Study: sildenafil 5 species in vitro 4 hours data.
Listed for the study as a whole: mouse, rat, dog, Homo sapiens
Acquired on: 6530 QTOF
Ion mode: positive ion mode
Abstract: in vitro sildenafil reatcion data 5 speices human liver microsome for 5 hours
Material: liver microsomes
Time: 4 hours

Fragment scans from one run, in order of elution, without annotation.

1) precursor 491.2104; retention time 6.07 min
100.1013 100
119.0750 12
129.1337 4
136.0562 17
159.0847 13
180.0930 8
182.9920 34
190.9756 3
281.1000 8
282.1077 7
283.1156 7
287.1976 6
295.1428 6
298.0985 13
309.1270 14
309.1768 5
311.1445 14
314.7327 3
320.0222 3
343.1273 10
343.2082 5
377.1284 29
377.3697 3
403.8444 9
430.7845 7
473.2141 15
491.2063 3

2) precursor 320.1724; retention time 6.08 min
100.0196 11
112.9986 7
117.0563 22
118.9156 44
121.9484 30
125.0579 26
132.0907 14
136.9274 48
151.0284 7
166.8905 20
178.8767 62
181.8743 5
182.9193 49
195.8512 36
200.9145 36
202.9046 100
214.8611 18
220.9209 13
240.8278 5
240.9152 7
245.8703 5
247.0032 9
254.9020 7
262.8976 9
276.1668 5

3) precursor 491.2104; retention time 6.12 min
100.0971 60
104.0439 12
110.1489 16
136.0652 40
137.0632 17
191.8602 26
208.0325 10
216.9580 36
217.0435 10
222.0429 17
222.0840 8
249.2937 8
254.1059 12
272.8643 15
281.0978 88
283.1359 16
297.0927 8
298.0851 17
298.7490 9
301.1333 20
309.1312 100
309.1823 23
316.8374 16
327.0128 24
331.7980 9
353.8070 33
356.7824 13
376.2204 39
377.1281 86
380.7941 26
407.7449 8
416.3035 17
439.0817 8
470.9473 8
473.2036 22
474.1219 8

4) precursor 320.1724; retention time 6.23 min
112.9783 30
113.0095 5
113.0447 3
116.8715 3
120.9507 34
121.0798 3
140.9530 11
145.9016 5
152.9039 30
158.9023 4
159.9076 4
178.9684 16
182.9065 13
184.9052 38
196.8625 4
202.9058 100
203.8865 6
220.9184 16
244.2141 3
256.8925 6

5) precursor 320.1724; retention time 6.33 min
136.0622 16
137.0584 6
140.9530 12
162.9193 14
163.0768 8
167.0516 16
174.8714 7
176.9670 5
184.9012 11
186.9113 57
198.1256 7
200.9333 6
202.9089 100
202.9735 9
220.9193 49
299.0149 5

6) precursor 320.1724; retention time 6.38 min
100.0869 7
101.9515 18
108.1008 8
108.1238 3
118.9118 4
120.0400 9
125.0696 4
140.9483 15
144.0870 7
159.9014 9
160.9187 23
161.8938 21
162.0864 21
162.1172 10
164.9190 3
177.0463 19
184.8945 34
190.9471 5
202.9100 100
202.9940 4
203.1994 20
214.8393 8
220.0878 4
220.9201 49
252.0500 3
259.9706 3

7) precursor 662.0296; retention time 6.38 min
101.0728 44
136.0564 17
140.0769 11
159.0470 60
200.9332 27
210.2222 9
214.0670 100
220.9365 33
266.9391 14
296.9441 82
302.6709 13
302.9776 13
314.9649 27
315.9775 24
316.9418 57
332.1940 50
334.0359 44
336.8919 15
356.1308 28
360.8880 14
392.7489 30
394.9248 11
396.1577 37
414.0439 13
424.1764 20
432.0035 16
432.9903 22
434.1906 10
434.8246 18
451.9846 29
463.4118 9
498.7124 12
508.3195 24
531.9643 29
533.8938 21
582.7913 18

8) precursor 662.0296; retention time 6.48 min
119.0077 25
119.0407 12
136.0549 50
142.0472 12
200.9324 60
200.9963 6
214.0693 23
214.1139 12
217.2529 16
232.0777 10
267.9430 5
293.9681 6
298.9300 18
308.2225 7
314.9676 100
315.9729 6
316.6584 8
317.9466 30
330.0599 30
353.0504 9
358.7777 20
370.1234 6
370.8813 7
394.9521 9
395.2219 13
396.0099 10
413.9945 24
432.0227 7
450.0208 19
458.7700 15
491.1997 11
531.0820 15
532.2430 31
613.5082 5
658.3712 35
658.4409 11

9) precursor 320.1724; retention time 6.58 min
100.0452 27
105.0200 20
122.0392 4
125.0607 6
126.0628 24
130.8984 17
133.9860 4
140.9480 50
157.8277 3
158.0382 13
166.9630 21
169.1804 3
182.9141 33
183.9347 9
183.9661 6
184.9082 6
202.9106 100
206.1337 5
207.1788 6
211.9602 4
213.1622 3
220.9212 47
221.0059 3
223.9084 15
226.9775 5
256.8334 13
258.8249 14
268.1492 3
291.7639 3
304.3543 3

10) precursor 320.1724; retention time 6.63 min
100.0482 57
118.9213 21
124.9333 20
124.9638 12
125.0187 22
125.0567 6
136.0631 21
140.9601 11
142.0784 33
144.9097 13
149.1846 17
156.0936 7
159.0806 12
159.8978 6
160.9095 7
160.9441 8
161.0890 7
161.9543 8
168.9154 39
174.9738 19
183.9121 21
184.8914 52
186.9447 20
192.0932 21
193.1295 4
201.8869 44
201.9078 33
202.9067 100
203.9959 9
214.8561 33
220.9294 14
262.8960 8
311.0418 7

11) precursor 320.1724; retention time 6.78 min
102.0115 4
114.9527 18
118.9152 27
128.9413 12
133.0849 14
146.8654 18
149.9106 23
181.2034 3
182.8964 7
184.0153 7
184.8935 27
189.8415 4
198.9564 4
200.9152 3
201.8651 13
202.9078 100
202.9984 4
212.0690 3
212.1439 5
214.8519 14
220.9139 57
222.2332 4
231.8614 11
256.8282 21
301.0674 3

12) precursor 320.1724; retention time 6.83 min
102.0450 5
109.1006 41
109.1381 5
116.9280 19
118.9267 7
136.9361 7
140.9216 12
158.8648 24
170.1140 37
182.9044 21
184.9068 32
191.9142 5
198.8908 25
198.9866 29
202.9127 100
214.8560 28
216.8682 9
221.8866 14
223.8173 18
223.8704 6
226.0645 6
228.9048 6
281.7115 7

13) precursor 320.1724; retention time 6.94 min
108.0797 10
139.0330 10
152.9976 4
160.8929 5
170.0829 7
184.8965 8
197.8595 5
200.9231 20
202.9090 100
220.9200 20
221.0065 4
222.8636 7
233.1267 7

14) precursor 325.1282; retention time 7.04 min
107.0085 21
116.9750 44
120.8807 7
126.8803 7
143.9001 12
148.9578 9
163.1262 10
184.8988 52
184.9462 11
185.0692 3
196.0842 3
196.9294 11
202.9119 100
203.1286 3
204.9095 8
214.0842 18
220.9120 11
232.8931 8
244.8674 7
246.8750 6
265.1206 6
272.8459 10
280.1743 13

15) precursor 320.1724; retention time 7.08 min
111.0602 5
113.0903 5
119.0323 26
120.9638 50
121.0209 5
154.1895 7
159.8345 5
159.8960 12
168.9068 23
180.9231 24
181.8599 33
183.8949 8
184.9090 28
198.9370 18
202.9089 100
203.8143 7
220.9200 38
222.9468 31
234.1665 11
240.8982 18
251.0059 5
256.8217 26
273.1420 5
281.0015 10
288.7794 6
304.8288 10

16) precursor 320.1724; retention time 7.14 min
122.9653 4
136.0692 6
140.9531 11
161.0618 12
162.9106 47
184.8941 50
185.9242 15
198.8918 4
198.9267 8
200.9041 35
202.9093 100
202.9683 11
203.8208 21
213.8681 19

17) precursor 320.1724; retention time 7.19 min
111.9808 16
118.0888 73
120.9611 5
140.9557 100
141.8869 51
168.9119 6
184.9144 40
186.9235 9
201.9212 35
202.9137 55
203.0715 38
204.9355 4
205.1009 4
208.2307 5
212.8782 6
215.8662 18
222.0199 6
240.8620 8
241.1632 7
241.2346 27
262.8958 25
269.2752 4

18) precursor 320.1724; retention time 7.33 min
110.0719 20
110.1301 4
116.0600 29
118.9142 14
119.0544 29
119.0912 8
122.9550 17
125.0637 19
126.0602 9
126.0937 3
142.8837 8
143.0366 44
143.1797 4
171.0633 12
176.9368 6
182.9013 19
184.9203 5
198.9357 30
201.9796 3
202.9077 100
215.8627 13
220.9093 23
257.8278 5

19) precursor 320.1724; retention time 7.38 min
100.0426 8
107.0359 16
112.8938 21
132.9217 35
136.0726 15
140.9498 9
142.9518 25
147.0172 3
162.8345 8
182.9321 16
183.0261 16
184.8977 47
202.9094 100
203.8798 5
220.9196 3
230.8843 6
244.8709 29
287.1609 10

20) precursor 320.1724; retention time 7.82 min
100.0484 3
106.9543 4
108.0367 11
109.0317 35
134.0587 7
158.8960 30
160.8420 3
166.0832 14
178.9090 45
186.9115 5
199.2153 7
200.2262 4
200.9292 16
202.9085 100
203.9856 8
222.8417 5
230.9186 3
239.9655 3
256.8173 16
258.2862 8
305.0487 5
316.8558 4

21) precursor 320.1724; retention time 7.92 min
100.0439 18
100.9274 24
110.9704 7
115.0265 11
120.9570 5
120.9852 3
126.0583 8
139.8975 3
150.9018 5
151.1691 3
163.0131 3
180.9387 5
184.8957 19
186.9137 12
200.9331 3
202.1848 9
202.9116 100
214.8614 7
220.9148 24
253.0595 3
262.8563 43

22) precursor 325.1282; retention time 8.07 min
110.1209 6
115.9805 16
142.1384 11
156.8452 5
178.0883 5
181.1227 13
184.9028 34
186.9128 6
188.9047 12
202.9135 45
208.7970 5
220.9148 100
221.1940 14
225.9904 24
269.8501 6
311.2892 6

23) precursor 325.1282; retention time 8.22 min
113.9753 11
136.0555 36
151.9525 11
164.8835 5
179.1875 15
180.8584 9
180.9104 5
184.9045 10
185.1663 6
188.9138 8
202.9145 100
220.9236 34
221.2358 5
228.9150 26
266.9039 4

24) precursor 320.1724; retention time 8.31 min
119.0812 47
125.0679 6
140.8502 5
142.9372 69
142.9929 6
143.0859 6
146.9408 5
157.0115 23
159.9013 19
168.9030 26
176.0875 15
178.0195 6
185.0529 23
200.9356 23
202.9103 100
202.9574 9
212.7780 5
220.9209 31
224.0118 5
260.2222 6
273.8348 26
287.1771 7

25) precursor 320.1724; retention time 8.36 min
107.9632 10
108.0600 21
120.0803 5
131.1400 6
133.9074 28
145.1575 6
150.8322 22
161.8995 37
164.9717 16
166.0085 9
174.8817 35
174.9850 6
176.8762 6
176.9329 25
176.9822 8
177.0124 6
184.9109 57
196.9757 32
202.9055 100
210.1019 10
210.1641 6
216.9056 21
220.9249 30
240.7376 5
282.1254 5
305.7540 6

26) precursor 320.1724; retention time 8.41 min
100.0501 100
100.0912 5
110.9861 10
112.1119 47
123.0801 33
130.1244 5
134.8824 11
136.9403 32
138.9595 19
138.9914 9
139.0556 5
144.9768 5
159.0827 6
181.0841 10
184.9005 37
198.8210 10
199.2472 7
200.9378 6
202.9069 91
203.0808 5
213.9750 34
232.9324 5
236.2643 6
237.0909 9
243.9988 7
245.0161 5
246.0983 21
256.8409 22
275.8438 14
292.7621 5

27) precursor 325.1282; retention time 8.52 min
110.9727 25
118.9155 34
140.9482 54
140.9978 10
144.9147 10
152.9685 35
171.9252 55
176.8983 9
186.8136 6
200.9440 30
201.0045 7
202.9051 49
204.8921 46
205.8774 27
220.9187 61
228.8710 13
244.9149 26
262.8869 17
262.9272 9
275.9386 5
291.8322 100
295.9858 20

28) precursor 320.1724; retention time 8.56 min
100.0597 8
101.0470 31
120.8345 6
122.9484 42
122.9848 13
134.8895 29
139.9260 12
140.1151 52
140.9402 12
151.8994 13
164.0376 5
182.9064 32
184.8896 5
196.8452 5
201.0816 11
202.9115 100
216.8658 7
221.8081 5
244.8786 14
247.1042 63
247.2922 6
262.9346 5
265.8030 5
289.8407 5
308.9541 8

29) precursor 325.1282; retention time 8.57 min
124.9448 31
136.0565 14
143.0263 6
159.0755 4
184.8998 32
193.0910 17
194.8782 30
195.0435 5
202.9140 100
202.9734 6
220.9198 90
227.8854 4
235.2484 16
239.1044 9
246.8704 8
246.9168 7
290.0064 4
311.0333 24
311.0975 5

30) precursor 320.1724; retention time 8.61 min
101.0182 5
108.0412 61
111.0723 5
115.1266 6
123.0864 12
142.0144 7
145.9572 5
159.8964 46
166.1413 5
202.9109 100
202.9528 15
214.8608 36
238.2305 5
240.0807 5
256.8164 27
275.8419 60
297.0617 12
303.6755 5

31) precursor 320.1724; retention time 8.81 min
100.0494 24
109.0639 11
112.1486 5
113.9610 11
115.9545 17
125.0602 71
134.8819 4
147.9980 6
152.8968 32
152.9704 4
159.8952 10
183.0258 13
184.8965 26
202.9090 100
202.9822 9
203.0795 8
204.0511 5
214.8334 6
220.9189 22
234.7664 5
236.8204 4
240.8335 42
244.8960 16
248.2202 5
259.9640 6
263.0829 5
296.2003 6

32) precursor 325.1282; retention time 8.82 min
101.0172 24
104.0147 6
115.1438 8
118.9158 22
118.9725 6
120.9507 14
126.9613 15
127.9982 25
138.1251 31
174.8700 79
175.0393 6
180.1036 22
180.1332 21
184.8914 40
188.9151 26
197.8357 15
198.8413 9
199.1695 7
202.9100 8
204.9270 11
205.9019 70
214.8573 57
216.1719 6
218.8341 14
220.9246 75
222.9229 100
223.0028 11
246.8633 21
306.9770 9

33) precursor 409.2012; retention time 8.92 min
115.0492 40
134.8940 6
152.8997 71
184.1435 5
193.8382 5
200.8624 7
202.9123 26
203.0224 7
207.0305 6
215.8745 71
232.8849 100
233.2739 8
244.8835 7
249.8675 39
299.6800 6
319.8121 58

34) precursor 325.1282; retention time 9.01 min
133.8798 3
134.1708 4
136.0668 3
136.9328 12
144.9170 19
155.8847 15
165.8735 11
184.8973 21
192.8884 10
202.9085 100
205.8904 11
207.8231 15
208.9268 7
212.1098 9
219.9661 13
220.9120 74
232.0683 3
250.1088 4
292.3329 3

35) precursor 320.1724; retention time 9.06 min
100.0448 91
101.0652 5
107.0498 47
114.9595 6
117.9870 5
140.9558 12
144.9409 28
145.0664 7
167.1907 6
169.0632 20
175.0152 5
175.9012 5
182.9124 46
184.8909 18
184.9165 16
194.9642 8
196.1083 5
198.9327 51
202.9098 100
202.9798 12
207.8963 10
214.8713 6
220.9149 17
226.8395 5
238.8461 29
296.8418 11
298.1839 5

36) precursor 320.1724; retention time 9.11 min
103.9498 18
109.0307 16
112.1091 12
118.0833 15
118.1124 4
118.9171 7
125.0562 40
139.9304 9
142.9489 27
143.0406 4
146.8358 10
167.9318 4
168.8985 30
172.1417 3
173.1271 3
177.0157 21
186.9188 20
198.9800 24
199.0574 6
202.9088 100
204.0028 5
204.0754 11
217.0497 7
219.2624 6
232.8676 11
233.0242 20
269.9430 6
269.9725 3
281.0703 4

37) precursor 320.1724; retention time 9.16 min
100.0501 23
111.9845 52
116.1228 5
116.9643 9
120.0325 34
120.9872 24
125.0581 75
125.1384 10
152.9073 26
173.0533 85
181.1667 7
184.8993 47
184.9512 8
196.9851 7
199.9270 8
200.9072 6
201.9241 34
202.9100 100
203.0716 6
216.0276 9
220.9195 11
228.8403 7
246.8145 20
252.9960 5
257.2563 7
270.7898 6
300.9581 5
305.9171 14

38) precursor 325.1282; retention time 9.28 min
136.0619 47
176.9196 26
186.0856 24
186.1239 7
186.9114 29
192.8835 38
194.8824 17
202.9066 43
220.9169 100
221.0996 5
222.9110 42
223.7396 6
302.9377 5

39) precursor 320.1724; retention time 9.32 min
100.0043 37
100.0479 71
101.0480 23
106.9541 5
106.9664 4
114.8719 9
120.9413 6
120.9665 11
132.1237 6
133.9012 44
135.0955 19
143.0860 23
145.0191 4
157.0113 3
158.9155 3
161.1182 15
174.8967 27
186.9077 4
200.9265 38
200.9699 9
201.9471 5
202.9102 100
203.0193 5
220.9114 8
221.8067 5
228.0469 18
234.0083 3
256.8537 6
263.3293 8
289.8319 5
310.0560 6

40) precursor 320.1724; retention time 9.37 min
100.0446 39
100.0768 9
125.0612 55
126.0955 17
129.9001 21
155.0599 8
170.8149 5
172.0667 39
182.9177 29
184.8990 15
198.9163 9
199.2131 6
200.9220 54
200.9607 16
202.9041 100
202.9617 8
204.7812 5
221.9156 21
232.2078 5
238.8922 5
255.8233 18
256.8199 28
256.9265 7
257.0576 8
274.8286 5
301.9621 5
